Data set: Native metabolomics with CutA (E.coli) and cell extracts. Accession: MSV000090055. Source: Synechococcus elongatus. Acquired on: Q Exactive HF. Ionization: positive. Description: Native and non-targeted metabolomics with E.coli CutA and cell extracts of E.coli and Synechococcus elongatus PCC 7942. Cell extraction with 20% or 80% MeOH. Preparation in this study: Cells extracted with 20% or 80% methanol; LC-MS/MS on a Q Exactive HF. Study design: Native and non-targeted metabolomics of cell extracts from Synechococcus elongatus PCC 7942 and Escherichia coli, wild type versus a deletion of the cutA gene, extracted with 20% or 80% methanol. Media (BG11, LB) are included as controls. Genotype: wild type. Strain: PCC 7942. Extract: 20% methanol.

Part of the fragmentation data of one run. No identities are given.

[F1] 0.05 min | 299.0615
m/z 73.0474 15, 75.0443 2, 84.9280 3, 91.0579 27, 93.0549 6, 225.0425 4, 227.0411 12, 229.0187 3, 267.0185 6, 268.9966 42, 283.0500 19, 284.0315 3, 285.0281 100, 299.0631 7

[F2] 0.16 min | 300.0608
m/z 52.9858 13, 75.9448 11, 89.0625 11, 91.0579 21, 93.0547 13, 269.9969 37, 284.0462 22, 286.0285 100

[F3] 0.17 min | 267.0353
m/z 60.8952 4, 73.0474 59, 91.0578 100, 99.8509 3, 200.8185 4, 227.0229 10, 229.0011 29, 240.7486 4, 252.9832 18, 265.0204 13, 267.0349 15

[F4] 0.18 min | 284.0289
m/z 73.0471 33, 75.8759 12, 91.0577 60, 93.0542 30, 139.1335 13, 225.8398 21, 267.9980 16, 269.9764 100, 269.9985 84

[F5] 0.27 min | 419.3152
m/z 57.0705 51, 71.0861 100, 85.1017 46, 124.0113 3, 149.0233 88, 222.9387 9, 222.9607 7, 390.7747 4

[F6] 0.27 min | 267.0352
m/z 61.0114 5, 73.0475 53, 91.0579 100, 154.0841 5, 181.8275 4, 211.0911 4, 225.0436 5, 227.0227 10, 229.0013 31, 240.1166 4, 247.0117 6, 252.9831 19, 265.0206 17, 267.0348 16

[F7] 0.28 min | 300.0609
m/z 73.0474 17, 91.0516 12, 91.0579 15, 225.0656 16, 268.0141 12, 269.9963 31, 284.0486 24, 285.0260 17, 286.0271 100

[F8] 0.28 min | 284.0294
m/z 73.0473 33, 91.0575 58, 93.0544 19, 94.9463 14, 225.0969 16, 269.9759 99, 269.9988 100

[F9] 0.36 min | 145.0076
m/z 60.9871 4, 62.9296 10, 78.9975 19, 90.9478 3, 97.0079 100, 100.1124 15, 111.0233 4, 121.9664 37, 122.0194 58, 123.0235 4, 133.0078 15, 135.0233 18, 137.0388 13, 145.0077 10

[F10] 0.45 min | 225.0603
m/z 91.0581 71, 209.0313 81, 211.0075 100

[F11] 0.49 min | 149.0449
m/z 65.0392 11, 73.0475 40, 75.0266 24, 91.0579 100, 93.0370 53, 93.0545 8, 121.0284 28, 131.0323 7, 133.0146 7, 139.1044 6, 149.0446 76

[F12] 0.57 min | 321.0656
m/z 63.9563 3, 142.9821 6, 154.9819 18, 168.9975 4, 172.9920 9, 180.9973 10, 199.0081 33, 208.7906 3, 211.0069 20, 224.1694 7, 228.9789 4, 229.0184 100, 313.0186 3

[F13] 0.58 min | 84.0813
m/z 53.0027 54, 53.9978 17, 55.9348 13, 56.0502 90, 57.0534 20, 84.0812 100

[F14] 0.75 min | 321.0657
m/z 51.9071 3, 142.9823 6, 154.9816 29, 168.9971 6, 172.9924 9, 177.8843 3, 180.9973 10, 199.0079 49, 211.0076 25, 229.0185 100, 229.0443 5

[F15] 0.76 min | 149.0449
m/z 65.0391 8, 73.0474 42, 74.9857 6, 75.0267 21, 91.0578 100, 93.0371 48, 121.0284 23, 122.9887 6, 149.0448 53

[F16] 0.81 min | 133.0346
m/z 85.0139 10, 88.0221 100, 97.0078 9, 103.0244 63, 115.0243 5, 121.0348 37, 133.0346 65

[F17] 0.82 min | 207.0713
m/z 85.0140 3, 103.0243 16, 115.0242 6, 121.0347 7, 129.0396 4, 133.0346 100, 147.0502 3, 151.0450 36, 156.0506 3, 159.0502 51, 171.0501 9, 177.0607 18, 189.0606 9, 207.0712 75

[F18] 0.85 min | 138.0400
m/z 57.0061 1, 85.0141 2, 97.0137 1, 100.0244 1, 103.0245 9, 109.0241 1, 110.0603 3, 114.9713 2, 115.0242 14, 118.0291 2, 121.0349 6, 124.0293 1, 133.0346 100

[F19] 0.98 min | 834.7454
m/z 88.9556 2, 106.9511 14, 122.9246 100, 124.9223 3, 174.9376 7, 190.9121 22, 206.8856 6, 229.9796 3, 242.9256 18, 258.8991 41, 274.8720 19, 326.8850 3, 342.8630 3, 394.8755 4

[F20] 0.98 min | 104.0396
m/z 57.0341 3, 58.9985 1, 67.0215 16, 73.0215 7, 76.0267 100, 77.0089 2, 82.0267 20, 85.0320 25, 89.0346 1, 91.0318 3, 95.0194 1, 95.0344 2, 97.0500 1

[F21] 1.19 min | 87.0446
m/z 53.0029 6, 55.0550 5, 56.9655 34, 57.0343 3, 58.0660 2, 59.0498 10, 59.0609 2, 67.0547 3, 69.0705 100, 70.0658 22, 75.0103 5, 76.0267 2, 84.0155 4, 87.0445 73

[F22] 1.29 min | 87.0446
m/z 53.0029 7, 54.0062 2, 55.0549 6, 56.9654 8, 57.0579 3, 58.0613 4, 59.0498 12, 67.0548 2, 68.9978 2, 69.0340 2, 69.0705 100, 70.0738 23, 84.0151 2, 87.0445 71

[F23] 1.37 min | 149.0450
m/z 55.9452 9, 58.0656 10, 65.0393 11, 73.0475 43, 75.0265 29, 84.0450 13, 85.0482 40, 91.0578 100, 93.0373 53, 110.9477 9, 121.0286 27, 149.0451 68

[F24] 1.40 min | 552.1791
m/z 50.0111 2, 50.9025 2, 87.0733 2, 137.0459 3, 152.0567 100, 174.0387 41, 269.1105 3, 306.0805 20, 401.2819 2

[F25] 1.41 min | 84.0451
m/z 53.0029 4, 55.0549 54, 56.0502 89, 84.0449 100

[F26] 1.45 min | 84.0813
m/z 53.0029 1, 55.0549 10, 56.0501 14, 67.0548 1, 84.0812 100

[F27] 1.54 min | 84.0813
m/z 53.0028 1, 55.0549 10, 56.0502 12, 67.0545 1, 84.0813 100

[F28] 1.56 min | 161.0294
m/z 84.0811 4, 85.0139 4, 103.0243 22, 105.0035 4, 105.0700 2, 115.0242 3, 121.0346 11, 123.0131 2, 131.0193 4, 133.0346 100, 133.0650 19, 151.0451 46, 156.0508 2, 161.0295 69

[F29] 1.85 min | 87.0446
m/z 53.0029 5, 55.0549 11, 56.9655 16, 59.0498 18, 67.0547 4, 68.9296 1, 69.0340 2, 69.0705 100, 70.0658 14, 75.0104 2, 75.9361 1, 84.0155 2, 87.0445 65

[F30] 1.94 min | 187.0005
m/z 55.9352 2, 61.0290 3, 70.0657 34, 72.9375 1, 83.0860 2, 88.0219 10, 89.0234 2, 98.9845 100, 113.9637 2, 116.9533 1, 116.9946 2, 131.9737 1, 140.9947 61, 143.0450 1

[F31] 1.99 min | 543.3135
m/z 70.0657 65, 74.0606 12, 74.0970 38, 89.8671 3, 123.8695 3, 183.0746 5, 187.1076 100, 217.1193 5, 225.0945 5, 255.2627 4, 335.1718 7, 362.8383 3, 425.6718 3, 452.2055 4

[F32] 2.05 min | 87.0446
m/z 53.0028 4, 53.9982 2, 55.0550 9, 56.9655 17, 57.9353 1, 59.0498 16, 67.0550 3, 69.0341 2, 69.0705 100, 70.0658 14, 75.0102 2, 75.9357 2, 84.0153 2, 87.0445 69

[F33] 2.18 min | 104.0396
m/z 56.0501 15, 57.0341 3, 58.0658 4, 62.9297 4, 67.0215 14, 73.0216 6, 76.0267 100, 77.0089 2, 82.0267 21, 85.0320 25, 89.0347 2, 91.0318 5, 95.0346 4, 97.0081 3

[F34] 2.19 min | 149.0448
m/z 65.0391 16, 73.0474 42, 75.0267 38, 91.0578 100, 93.0374 45, 121.0287 33, 121.0641 10, 149.0446 71

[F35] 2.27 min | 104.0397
m/z 50.0707 2, 56.0502 18, 57.0340 5, 58.0657 5, 62.9295 6, 67.0215 15, 73.0213 7, 76.0268 100, 77.0088 4, 82.0266 22, 85.0320 27, 91.0319 3, 95.0342 4, 97.0076 5

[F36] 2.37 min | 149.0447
m/z 51.0647 8, 65.0394 11, 73.0474 51, 75.0262 19, 91.0578 100, 93.0372 56, 121.0285 25, 121.0647 10, 125.8478 9, 149.0449 69

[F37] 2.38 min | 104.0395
m/z 56.0502 24, 57.0341 5, 58.0657 7, 61.0111 3, 62.9294 6, 67.0215 16, 73.0215 4, 76.0268 100, 77.0087 3, 82.0266 18, 85.0320 27, 91.0318 3, 95.0341 3, 97.0076 4

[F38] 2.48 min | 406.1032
m/z 50.0330 5, 128.9874 25, 157.0054 7, 196.0650 15, 214.0754 23, 216.9928 7, 228.0553 7, 242.0708 100, 256.0502 11, 260.0804 12, 266.7233 6, 270.0661 17, 303.3452 6, 315.0630 7

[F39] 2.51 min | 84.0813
m/z 53.0029 1, 53.0392 1, 55.0549 11, 56.0502 15, 57.0536 1, 67.0548 1, 84.0813 100

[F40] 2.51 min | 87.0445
m/z 53.0029 7, 54.0065 1, 55.0549 9, 56.9314 1, 56.9655 11, 59.0498 17, 63.0200 1, 67.0548 2, 69.0705 100, 70.0657 14, 75.0108 1, 84.0153 2, 87.0445 60

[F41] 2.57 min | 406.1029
m/z 128.9875 27, 131.0040 6, 146.9978 9, 174.0201 11, 196.0657 16, 214.0760 23, 219.7891 28, 228.0552 13, 242.0709 100, 256.0528 6, 260.0811 22, 270.0659 9, 288.1149 7, 303.3310 7

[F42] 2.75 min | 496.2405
m/z 70.0658 100, 126.0547 8, 187.1077 60, 188.1050 3, 232.7526 3, 265.1765 4, 284.1598 49, 330.0698 3

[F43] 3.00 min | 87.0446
m/z 53.0028 7, 53.0393 2, 55.0549 8, 56.9655 11, 59.0498 15, 67.0549 4, 69.0339 2, 69.0705 100, 70.0657 12, 87.0445 71

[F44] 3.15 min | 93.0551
m/z 51.9300 2, 53.0392 7, 57.0342 100, 62.9218 2, 75.0443 4, 91.0549 17

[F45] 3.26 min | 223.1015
m/z 165.0645 54, 166.0681 100, 167.0760 12, 178.0805 1, 182.0641 1, 205.0913 1, 206.0752 1, 208.0828 8, 223.1019 53

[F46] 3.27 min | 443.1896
m/z 98.0855 2, 165.0645 80, 166.0723 13, 222.0985 100

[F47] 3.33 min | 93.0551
m/z 53.0391 4, 57.0342 100, 75.0444 8, 91.0546 13

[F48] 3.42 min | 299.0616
m/z 70.0657 35, 84.0447 18, 91.0574 16, 208.0850 7, 212.8453 7, 268.9969 16, 283.0288 13, 285.0273 52, 299.0614 100

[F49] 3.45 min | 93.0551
m/z 53.0392 4, 57.0342 100, 75.0447 7, 91.0547 12

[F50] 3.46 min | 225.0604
m/z 84.0445 100, 86.0969 44, 128.0710 37, 159.9646 28, 161.8219 33, 209.0303 36

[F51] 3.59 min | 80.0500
m/z 53.0028 53, 53.9981 15, 59.9217 5, 80.0500 100

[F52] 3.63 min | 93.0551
m/z 53.0394 4, 57.0342 100, 75.0445 7, 91.0547 10

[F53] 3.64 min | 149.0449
m/z 65.0392 8, 73.0475 41, 75.0268 28, 91.0580 100, 93.0374 55, 121.0287 28, 149.0445 55

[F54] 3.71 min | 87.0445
m/z 53.0028 7, 53.9983 2, 55.0549 8, 56.9655 11, 59.0498 16, 67.0551 3, 69.0341 2, 69.0705 100, 70.0657 6, 87.0446 90

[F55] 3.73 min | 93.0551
m/z 57.0342 100, 75.0445 5, 91.0546 12

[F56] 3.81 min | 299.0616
m/z 81.9561 6, 91.0574 18, 109.0803 7, 141.0710 8, 244.1286 7, 268.9978 14, 283.0287 17, 285.0280 48, 299.0615 100

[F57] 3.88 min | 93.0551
m/z 53.0391 4, 57.0342 100, 75.0446 6, 91.0544 17

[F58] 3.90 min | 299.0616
m/z 60.8944 6, 73.0474 9, 82.9713 6, 91.0578 20, 121.0284 11, 224.0156 11, 268.9961 17, 283.0272 12, 285.0269 55, 299.0612 100

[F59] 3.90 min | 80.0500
m/z 53.0029 63, 53.2698 5, 53.9980 12, 80.0500 100

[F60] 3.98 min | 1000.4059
m/z 84.0449 4, 130.0500 3, 144.0810 2, 146.0597 12, 159.0922 8, 188.0504 3, 188.0705 100, 205.0970 36, 225.1020 4, 287.0543 2, 317.1117 4, 334.1397 40, 389.0571 2, 430.1772 2

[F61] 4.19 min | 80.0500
m/z 53.0029 65, 53.9981 12, 63.9641 4, 76.0269 5, 80.0500 100

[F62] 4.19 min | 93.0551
m/z 53.0391 6, 57.0342 100, 75.0444 8, 91.0546 16

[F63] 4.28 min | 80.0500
m/z 52.3900 6, 53.0029 70, 53.9981 14, 61.2035 5, 63.3874 5, 80.0501 100

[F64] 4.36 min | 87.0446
m/z 53.0030 6, 53.9982 2, 55.0550 11, 56.9655 16, 59.0498 15, 67.0548 2, 69.0340 2, 69.0705 100, 70.0658 5, 74.0974 2, 74.9760 1, 75.0103 3, 84.0158 3, 87.0446 67

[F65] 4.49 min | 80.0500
m/z 53.0029 88, 53.9981 13, 56.0221 5, 80.0500 100

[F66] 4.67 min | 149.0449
m/z 65.0392 11, 73.0475 51, 75.0266 36, 91.0579 100, 93.0373 44, 93.0700 11, 121.0287 40, 149.0446 59

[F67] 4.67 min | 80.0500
m/z 53.0029 89, 53.9981 12, 80.0500 100

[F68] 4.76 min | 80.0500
m/z 50.3092 5, 50.3120 5, 53.0029 67, 53.9981 16, 80.0500 100

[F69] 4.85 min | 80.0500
m/z 53.0029 69, 53.9980 13, 76.0264 5, 80.0500 100

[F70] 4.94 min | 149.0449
m/z 65.0393 12, 66.0996 6, 73.0431 6, 73.0474 40, 75.0267 19, 91.0579 100, 93.0371 42, 121.0286 23, 121.0380 6, 121.0657 8, 149.0451 47

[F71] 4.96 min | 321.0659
m/z 88.0012 5, 154.9817 28, 172.9922 10, 199.0084 44, 211.0078 15, 229.0185 100

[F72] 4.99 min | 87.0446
m/z 53.0028 8, 55.0549 11, 56.9655 21, 59.0498 16, 67.0548 3, 69.0340 3, 69.0705 100, 70.0660 3, 79.9229 1, 84.0154 3, 87.0446 73

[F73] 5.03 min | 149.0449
m/z 71.0967 7, 73.0474 44, 75.0266 29, 91.0579 100, 93.0371 50, 120.9244 7, 121.0286 29, 149.0444 47

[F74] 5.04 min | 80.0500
m/z 53.0029 64, 53.9982 14, 63.3027 5, 64.2076 4, 80.0500 100

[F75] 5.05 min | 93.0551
m/z 53.0392 10, 57.0342 100, 75.0443 6, 91.0546 18

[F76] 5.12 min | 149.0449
m/z 65.0394 8, 73.0474 48, 75.0267 32, 87.0672 7, 91.0578 100, 93.0374 60, 121.0284 25, 121.0652 7, 149.0449 64

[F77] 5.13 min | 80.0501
m/z 50.0210 4, 53.0029 75, 53.9981 15, 80.0500 100

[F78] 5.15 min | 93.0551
m/z 57.0342 100, 75.0448 7, 90.0014 3, 91.0545 19

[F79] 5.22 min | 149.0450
m/z 63.0910 7, 65.0390 7, 73.0475 48, 75.0268 32, 91.0579 100, 93.0371 51, 121.0287 17, 133.0148 6, 149.0446 69

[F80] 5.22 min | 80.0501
m/z 53.0029 68, 53.0393 5, 53.9982 14, 59.0401 4, 80.0500 100

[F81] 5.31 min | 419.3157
m/z 57.0706 57, 71.0861 100, 85.1017 43, 149.0234 96, 261.1769 6, 262.1403 6, 403.0839 7

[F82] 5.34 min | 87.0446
m/z 53.0030 8, 55.0549 10, 56.9655 20, 59.0497 16, 67.0549 3, 69.0705 100, 70.0657 2, 75.0103 3, 84.0154 4, 87.0445 68

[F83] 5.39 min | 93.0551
m/z 53.0393 8, 57.0342 100, 75.0448 4, 91.0546 25

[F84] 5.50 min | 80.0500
m/z 53.0029 81, 53.9981 12, 80.0500 100

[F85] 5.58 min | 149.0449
m/z 65.0391 30, 73.0475 44, 75.0268 26, 75.0723 8, 91.0579 100, 93.0376 41, 121.0287 65, 121.0376 11, 149.0445 71

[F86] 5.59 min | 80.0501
m/z 53.0029 70, 53.9981 12, 61.0051 4, 80.0500 100

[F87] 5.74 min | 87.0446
m/z 53.0028 7, 55.0550 13, 56.9654 20, 59.0497 14, 61.0931 1, 64.9524 1, 67.0546 3, 69.0340 2, 69.0705 100, 75.0100 3, 84.0153 3, 87.0445 67

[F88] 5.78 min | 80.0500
m/z 53.0029 72, 53.3555 4, 53.9980 12, 59.6590 3, 61.3586 4, 69.8396 5, 80.0500 100

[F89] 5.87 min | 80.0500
m/z 53.0029 75, 53.9980 11, 64.9586 4, 80.0500 100

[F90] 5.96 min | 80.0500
m/z 52.2678 4, 52.2707 3, 53.0029 76, 53.9981 12, 56.4536 3, 68.7652 4, 75.1273 3, 80.0500 100

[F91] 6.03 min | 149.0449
m/z 65.0395 6, 73.0472 44, 74.9330 7, 75.0266 24, 78.9403 6, 91.0578 100, 93.0374 38, 114.1024 7, 121.0286 30, 132.9717 8, 149.0450 55
